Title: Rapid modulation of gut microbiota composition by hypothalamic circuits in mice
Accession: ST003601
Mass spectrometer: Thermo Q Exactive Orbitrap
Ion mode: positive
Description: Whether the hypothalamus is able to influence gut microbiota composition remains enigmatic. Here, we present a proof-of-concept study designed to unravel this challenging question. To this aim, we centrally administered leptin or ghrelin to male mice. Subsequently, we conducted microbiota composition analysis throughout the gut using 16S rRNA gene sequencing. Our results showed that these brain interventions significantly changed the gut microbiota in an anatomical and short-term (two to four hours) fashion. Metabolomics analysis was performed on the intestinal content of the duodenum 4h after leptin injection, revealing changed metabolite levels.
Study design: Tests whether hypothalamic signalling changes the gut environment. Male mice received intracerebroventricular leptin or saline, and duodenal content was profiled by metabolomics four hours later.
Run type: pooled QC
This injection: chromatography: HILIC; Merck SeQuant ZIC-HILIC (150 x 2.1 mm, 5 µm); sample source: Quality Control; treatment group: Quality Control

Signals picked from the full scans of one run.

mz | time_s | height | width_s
290.1705 | 591 | 1.7e6 | 16
294.1443 | 591 | 1.4e6 | 10
261.1441 | 591 | 1.1e6 | 13
295.1284 | 591 | 9.1e5 | 16
343.1971 | 591 | 7.7e5 | 16
587.3026 | 591 | 6.6e5 | 13
141.0658 | 591 | 5.8e5 | 13
198.0969 | 591 | 4.8e5 | 13
447.2443 | 591 | 4.5e5 | 13
306.1442 | 591 | 3.4e5 | 13
88.0392 | 591 | 2.8e5 | 51
430.2652 | 591 | 2.6e5 | 32
531.3122 | 591 | 2.0e5 | 26
389.2023 | 591 | 1.8e5 | 16
116.1070 | 591 | 1.8e5 | 29
194.1174 | 591 | 1.5e5 | 29
454.2654 | 591 | 1.5e5 | 16
555.3136 | 591 | 1.2e5 | 19
108.0574 | 591 | 1.1e5 | 45
173.0920 | 591 | 1.1e5 | 32
440.3362 | 591 | 7.2e4 | 61
324.1547 | 594 | 1.2e6 | 16
331.1969 | 594 | 9.0e5 | 26
144.9821 | 594 | 8.8e5 | 70
531.2769 | 594 | 7.3e5 | 22
419.2500 | 594 | 3.0e5 | 10
428.2499 | 594 | 2.4e5 | 10
120.0656 | 594 | 1.9e5 | 22
344.1811 | 594 | 1.7e5 | 13
173.1283 | 594 | 1.5e5 | 26
212.1490 | 594 | 9.7e4 | 29
118.1190 | 598 | 1.6e6 | 22
388.2177 | 598 | 4.2e5 | 13
146.9803 | 598 | 3.9e5 | 73
414.2338 | 598 | 3.6e5 | 19
231.1449 | 601 | 6.6e5 | 16
197.0008 | 601 | 1.6e5 | 35
118.0953 | 604 | 1.3e6 | 13
118.0715 | 604 | 1.2e6 | 13
132.0969 | 604 | 1.2e6 | 54
118.0768 | 604 | 1.2e6 | 9
156.0420 | 604 | 7.8e5 | 13
182.9850 | 604 | 6.8e5 | 51
408.3101 | 604 | 3.1e5 | 153
113.0709 | 604 | 2.7e5 | 44
73.0882 | 604 | 1.6e5 | 13
80.0495 | 607 | 2.4e5 | 48
317.1816 | 610 | 1.2e6 | 13
152.0704 | 610 | 1.0e6 | 16
116.0651 | 610 | 7.4e5 | 9
138.1157 | 610 | 6.4e5 | 70
489.2667 | 610 | 5.7e5 | 13
116.0626 | 610 | 5.5e5 | 9
133.0988 | 610 | 5.3e5 | 57
92.1102 | 610 | 3.5e5 | 48
280.1287 | 610 | 2.7e5 | 22
473.2709 | 610 | 2.4e5 | 16
160.0967 | 610 | 2.1e5 | 9
245.1605 | 613 | 1.5e6 | 13
200.1644 | 613 | 1.0e6 | 38
186.1487 | 613 | 7.1e5 | 44
302.1707 | 613 | 3.6e5 | 22
79.0417 | 613 | 3.2e5 | 41
148.0969 | 613 | 2.8e5 | 25
157.0971 | 613 | 2.8e5 | 10
417.2336 | 613 | 2.8e5 | 19
132.0603 | 613 | 2.6e5 | 25
402.2343 | 613 | 2.2e5 | 25
517.2979 | 613 | 2.2e5 | 13
432.2442 | 613 | 2.0e5 | 10
102.0662 | 613 | 1.4e5 | 22
409.2435 | 613 | 1.4e5 | 19
248.1489 | 613 | 1.4e5 | 13
383.2278 | 613 | 1.3e5 | 13
437.2026 | 613 | 1.2e5 | 19
344.2271 | 613 | 1.1e5 | 16
787.6015 | 613 | 1.1e5 | 19
76.0757 | 616 | 1.4e6 | 13
246.1445 | 616 | 1.3e6 | 13
108.0682 | 616 | 7.5e5 | 141
320.1810 | 616 | 4.5e5 | 19
161.0919 | 616 | 4.3e5 | 13
120.0655 | 616 | 3.3e5 | 25
347.1920 | 616 | 3.0e5 | 22
418.2291 | 616 | 1.2e5 | 22
74.0964 | 620 | 1.4e6 | 44
141.0658 | 620 | 1.0e6 | 16
79.9897 | 620 | 9.4e5 | 9
334.1392 | 620 | 7.8e5 | 13
221.1695 | 620 | 7.1e5 | 13
79.0291 | 620 | 7.0e5 | 125
165.0770 | 620 | 7.0e5 | 141
247.1286 | 620 | 6.7e5 | 19
67.0418 | 620 | 6.3e5 | 125
243.1826 | 620 | 5.7e5 | 10
515.2815 | 620 | 5.5e5 | 19
88.0757 | 620 | 5.3e5 | 29
88.1120 | 620 | 4.8e5 | 57
318.1655 | 620 | 4.3e5 | 22
441.7879 | 620 | 4.0e5 | 16
184.1332 | 620 | 3.7e5 | 25
220.1328 | 620 | 3.2e5 | 28
520.5081 | 620 | 3.1e5 | 64
391.2178 | 620 | 2.5e5 | 22
171.1492 | 620 | 2.4e5 | 25
306.2788 | 620 | 1.6e5 | 57
96.0443 | 620 | 1.4e5 | 25
454.2647 | 620 | 1.3e5 | 22
502.4973 | 620 | 1.3e5 | 35
488.2498 | 620 | 1.1e5 | 16
83.0577 | 623 | 5.9e5 | 29
196.0968 | 623 | 5.9e5 | 16
94.0525 | 623 | 5.9e5 | 141
309.1376 | 623 | 5.7e5 | 13
172.1329 | 623 | 3.4e5 | 32
373.2079 | 623 | 3.3e5 | 22
116.1069 | 623 | 3.1e5 | 73
274.0221 | 623 | 2.3e5 | 22
110.0600 | 623 | 2.3e5 | 29
156.1384 | 623 | 1.2e5 | 22
139.0503 | 623 | 1.1e5 | 35
145.1335 | 623 | 1.0e5 | 16
128.0817 | 623 | 9.6e4 | 19
81.0252 | 623 | 7.1e4 | 16
64.0160 | 626 | 1.5e6 | 22
105.0423 | 626 | 1.0e6 | 22
122.0270 | 626 | 8.6e5 | 13
132.0978 | 626 | 8.5e5 | 29
126.0550 | 626 | 7.6e5 | 32
132.1079 | 626 | 7.6e5 | 16
162.0967 | 626 | 5.1e5 | 16
106.0863 | 626 | 5.0e5 | 13
132.1098 | 626 | 3.5e5 | 25
218.1209 | 626 | 3.3e5 | 25
187.1075 | 626 | 3.2e5 | 19
142.0861 | 626 | 2.5e5 | 32
124.0587 | 626 | 2.2e5 | 29
290.1597 | 626 | 2.1e5 | 13
152.0648 | 626 | 1.9e5 | 54
575.2817 | 626 | 1.7e5 | 13
91.0583 | 626 | 1.2e5 | 25
106.0523 | 626 | 1.1e5 | 48
205.0967 | 626 | 1.0e5 | 38
155.0815 | 626 | 8.8e4 | 19
209.0920 | 626 | 8.6e4 | 19
96.0574 | 626 | 7.2e4 | 16
137.0457 | 629 | 1.7e6 | 179
357.2492 | 629 | 9.2e5 | 13
103.0390 | 629 | 8.3e5 | 13
178.0864 | 629 | 6.3e5 | 13
276.1550 | 629 | 4.0e5 | 19
616.3288 | 629 | 4.0e5 | 13
60.0809 | 629 | 3.8e5 | 16
144.0653 | 629 | 3.7e5 | 32
204.1341 | 629 | 3.7e5 | 25
120.0556 | 629 | 2.7e5 | 144
112.0757 | 629 | 2.2e5 | 38
91.0947 | 629 | 2.0e5 | 54
389.2023 | 629 | 1.7e5 | 35
343.1971 | 629 | 1.6e5 | 19
139.0864 | 629 | 1.5e5 | 19
153.0659 | 629 | 1.4e5 | 29
155.1179 | 629 | 1.2e5 | 57
282.2787 | 629 | 1.1e5 | 22
168.0913 | 629 | 9.9e4 | 51
89.0709 | 629 | 7.3e4 | 19
162.1693 | 632 | 1.0e6 | 19
162.0992 | 632 | 5.5e5 | 16
317.1811 | 632 | 2.4e5 | 13
194.1174 | 632 | 2.0e5 | 35
216.1228 | 632 | 1.9e5 | 38
375.1871 | 632 | 1.8e5 | 13
348.1754 | 632 | 1.5e5 | 13
102.1277 | 632 | 1.3e5 | 16
112.0474 | 632 | 1.1e5 | 35
143.1180 | 632 | 9.8e4 | 51
219.1336 | 635 | 7.6e5 | 13
260.1601 | 635 | 4.0e5 | 35
112.8957 | 639 | 1.3e6 | 16
79.9917 | 639 | 1.3e6 | 22
70.0652 | 639 | 1.2e6 | 22
80.9867 | 639 | 8.4e5 | 13
303.1660 | 639 | 7.8e5 | 22
284.0293 | 639 | 6.0e5 | 13
280.8180 | 639 | 4.4e5 | 13
122.9301 | 639 | 3.6e5 | 10
114.8927 | 639 | 3.0e5 | 16
79.9935 | 639 | 3.0e5 | 25
196.8571 | 639 | 2.0e5 | 13
132.1437 | 639 | 1.9e5 | 29
79.9801 | 639 | 1.7e5 | 13
139.9146 | 639 | 1.7e5 | 16
103.0542 | 639 | 1.7e5 | 57
81.0472 | 639 | 1.2e5 | 22
176.1280 | 639 | 1.2e5 | 19
542.7313 | 642 | 1.4e6 | 16
121.0162 | 642 | 4.8e5 | 13
126.9207 | 642 | 4.0e5 | 16
294.8429 | 642 | 3.7e5 | 16
378.8038 | 642 | 1.9e5 | 13
122.8879 | 642 | 1.8e5 | 13
282.8156 | 642 | 1.8e5 | 13
304.8624 | 642 | 1.7e5 | 16
241.9979 | 642 | 1.5e5 | 13
82.9848 | 642 | 1.3e5 | 19
376.8061 | 645 | 1.6e6 | 16
79.9875 | 645 | 1.5e6 | 22
79.9929 | 645 | 7.6e5 | 19
626.6923 | 645 | 7.0e5 | 16
544.7293 | 645 | 6.9e5 | 16
132.0653 | 645 | 3.9e5 | 16
79.9856 | 645 | 3.8e5 | 22
220.9012 | 645 | 3.7e5 | 13
136.9402 | 645 | 3.5e5 | 16
210.8820 | 645 | 3.5e5 | 16
628.6903 | 645 | 3.5e5 | 13
710.6540 | 645 | 3.5e5 | 13
79.9943 | 645 | 2.3e5 | 16
712.6524 | 645 | 2.3e5 | 16
190.9119 | 645 | 2.3e5 | 16
462.7657 | 645 | 2.0e5 | 13
168.9302 | 645 | 2.0e5 | 13
274.8729 | 645 | 1.9e5 | 16
796.6117 | 645 | 1.7e5 | 13
546.7274 | 645 | 1.5e5 | 16
794.6133 | 645 | 1.5e5 | 16
189.0172 | 645 | 1.4e5 | 19
187.1077 | 648 | 1.6e6 | 13
79.9873 | 648 | 1.5e6 | 19
80.0087 | 648 | 5.5e5 | 25
319.1397 | 648 | 1.9e5 | 19
106.9506 | 648 | 1.4e5 | 19
122.9607 | 648 | 1.3e5 | 16
358.8339 | 648 | 1.0e5 | 13
111.0441 | 651 | 1.4e6 | 48
79.9700 | 651 | 3.3e5 | 22
182.1174 | 651 | 1.6e5 | 19
106.0685 | 651 | 1.5e5 | 32
180.1016 | 651 | 1.3e5 | 54
130.1226 | 651 | 1.3e5 | 32
138.0913 | 654 | 1.7e6 | 25
74.0601 | 654 | 1.6e6 | 9
164.0917 | 654 | 1.5e6 | 19
180.0866 | 654 | 1.2e6 | 19
121.0648 | 654 | 1.1e6 | 19
150.0760 | 654 | 7.5e5 | 16
86.0600 | 654 | 6.0e5 | 32
103.0866 | 654 | 4.8e5 | 13
152.0221 | 654 | 4.3e5 | 35
105.0740 | 654 | 4.3e5 | 22
116.0666 | 654 | 3.7e5 | 22
147.0785 | 654 | 3.4e5 | 9
129.1047 | 654 | 3.2e5 | 73
117.0677 | 654 | 2.3e5 | 19
98.0600 | 654 | 1.8e5 | 73
81.0335 | 654 | 1.5e5 | 51
83.0492 | 654 | 1.3e5 | 60
75.0561 | 654 | 8.2e4 | 16
129.0547 | 654 | 8.1e4 | 19
129.0741 | 654 | 7.9e4 | 16
155.0814 | 654 | 7.8e4 | 16
157.0971 | 658 | 7.9e5 | 16
160.0756 | 658 | 3.6e5 | 35
156.1017 | 658 | 1.6e5 | 57
101.0597 | 658 | 1.2e5 | 25
154.0861 | 658 | 1.0e5 | 16
124.0588 | 658 | 7.3e4 | 16
189.1233 | 661 | 1.2e6 | 19
133.0317 | 661 | 9.3e5 | 89
177.1022 | 661 | 7.9e5 | 35
67.0418 | 661 | 6.6e5 | 99
284.1602 | 661 | 4.6e5 | 16
127.0865 | 661 | 4.6e5 | 32
116.0751 | 661 | 3.4e5 | 19
147.0762 | 661 | 3.3e5 | 19
66.0340 | 661 | 3.3e5 | 44
176.1074 | 661 | 3.2e5 | 16
139.0866 | 661 | 2.9e5 | 35
142.1227 | 661 | 2.4e5 | 19
206.1174 | 661 | 1.9e5 | 25
444.2454 | 661 | 1.8e5 | 16
125.1074 | 661 | 1.3e5 | 29
172.0966 | 661 | 1.2e5 | 13
521.5122 | 661 | 1.1e5 | 25
152.0819 | 661 | 1.0e5 | 19
107.0491 | 661 | 8.2e4 | 48
131.0490 | 661 | 8.2e4 | 35
112.0869 | 661 | 8.0e4 | 13
130.1087 | 661 | 7.3e4 | 16
68.0496 | 661 | 6.9e4 | 25
166.0968 | 661 | 6.4e4 | 19
80.0369 | 661 | 5.6e4 | 19
215.1388 | 664 | 1.6e6 | 13
215.0695 | 664 | 1.3e6 | 10
245.1857 | 664 | 9.0e5 | 19
432.2447 | 664 | 6.8e5 | 16
147.1128 | 664 | 6.8e5 | 19
203.1389 | 664 | 5.8e5 | 16
201.1232 | 664 | 4.1e5 | 35
135.0915 | 664 | 1.1e5 | 19
69.0448 | 664 | 8.6e4 | 57
161.1071 | 664 | 8.6e4 | 19
140.0816 | 664 | 8.6e4 | 19
91.0519 | 667 | 1.8e6 | 13
131.0812 | 667 | 8.3e5 | 10
329.1817 | 667 | 7.0e5 | 9
333.1764 | 667 | 6.4e5 | 13
347.1922 | 667 | 6.4e5 | 16
688.1553 | 667 | 3.8e5 | 13
121.0841 | 667 | 3.2e5 | 86
342.1655 | 667 | 2.7e5 | 13
306.1657 | 667 | 2.5e5 | 10
276.1552 | 667 | 1.9e5 | 19
374.2027 | 667 | 1.8e5 | 29
485.2709 | 667 | 1.6e5 | 16
64.0160 | 670 | 1.9e6 | 25
239.1024 | 670 | 1.1e6 | 9
314.1707 | 670 | 4.4e5 | 19
107.0655 | 670 | 3.8e5 | 16
758.5685 | 670 | 2.8e5 | 22
78.0672 | 670 | 2.3e5 | 19
145.0969 | 674 | 6.1e5 | 13
304.1497 | 674 | 5.0e5 | 9
125.0711 | 674 | 4.0e5 | 28
124.0726 | 674 | 3.9e5 | 16
112.0887 | 674 | 3.7e5 | 22
120.0691 | 674 | 2.6e5 | 19
110.0600 | 674 | 2.3e5 | 38
183.1128 | 674 | 2.1e5 | 38
82.0418 | 674 | 2.1e5 | 163
329.3240 | 674 | 1.3e5 | 148
87.0786 | 677 | 1.6e6 | 9
72.0552 | 677 | 1.1e6 | 13
90.0607 | 677 | 7.4e5 | 16
152.0540 | 677 | 6.2e5 | 82
115.0504 | 677 | 5.3e5 | 13
160.0967 | 677 | 3.8e5 | 22
141.1021 | 677 | 3.4e5 | 22
185.1284 | 677 | 2.8e5 | 28
90.0453 | 677 | 2.6e5 | 22
114.0550 | 677 | 2.4e5 | 38
90.0440 | 677 | 2.3e5 | 19
109.0760 | 677 | 2.2e5 | 28
75.0569 | 677 | 1.9e5 | 29
348.1760 | 677 | 1.7e5 | 32
117.0769 | 677 | 1.4e5 | 38
175.1074 | 680 | 7.4e5 | 13
79.0291 | 680 | 6.7e5 | 48
121.0646 | 680 | 6.6e5 | 22
144.0808 | 680 | 2.5e5 | 70
225.0981 | 680 | 2.3e5 | 22
199.1076 | 680 | 1.9e5 | 32
188.1281 | 683 | 7.0e5 | 16
243.1827 | 683 | 6.3e5 | 13
182.9851 | 683 | 4.1e5 | 41
363.1872 | 683 | 4.0e5 | 19
485.3581 | 683 | 3.8e5 | 19
132.0657 | 686 | 9.2e5 | 22
173.0920 | 686 | 8.0e5 | 10
205.0971 | 686 | 1.0e5 | 19
122.0713 | 689 | 1.8e6 | 13
144.0477 | 689 | 6.4e5 | 13
156.9637 | 689 | 4.5e5 | 10
176.0407 | 689 | 2.6e5 | 16
502.4978 | 689 | 9.2e4 | 119
130.0499 | 693 | 1.7e6 | 13
149.0638 | 693 | 1.1e6 | 13
118.0611 | 693 | 7.6e5 | 13
154.0742 | 693 | 5.4e5 | 13
105.0369 | 693 | 3.5e5 | 16
202.0063 | 693 | 3.4e5 | 16
105.0363 | 693 | 3.2e5 | 16
64.0201 | 693 | 3.2e5 | 10
164.0293 | 693 | 2.5e5 | 16
148.9354 | 693 | 1.5e5 | 26
160.0344 | 693 | 1.4e5 | 13
240.9669 | 696 | 1.8e6 | 19
199.9906 | 696 | 1.7e6 | 16
510.0117 | 696 | 1.7e6 | 10
770.8510 | 696 | 1.5e6 | 16
308.9542 | 696 | 1.4e6 | 19
106.0394 | 696 | 1.2e6 | 19
376.9416 | 696 | 1.2e6 | 16
577.9991 | 696 | 1.1e6 | 10
838.8382 | 696 | 9.5e5 | 16
444.9292 | 696 | 8.0e5 | 19
64.0180 | 696 | 7.7e5 | 22
512.9167 | 696 | 5.3e5 | 19
64.0028 | 696 | 4.2e5 | 13
580.9040 | 696 | 4.1e5 | 19
269.9933 | 696 | 4.0e5 | 16
146.0189 | 696 | 3.8e5 | 19
82.0264 | 696 | 3.5e5 | 19
114.0620 | 696 | 3.0e5 | 19
648.8920 | 696 | 2.6e5 | 16
716.8781 | 696 | 1.9e5 | 16
204.0356 | 696 | 1.8e5 | 19
64.0100 | 696 | 1.3e5 | 13
80.9479 | 696 | 1.2e5 | 29
122.0584 | 696 | 8.4e4 | 29
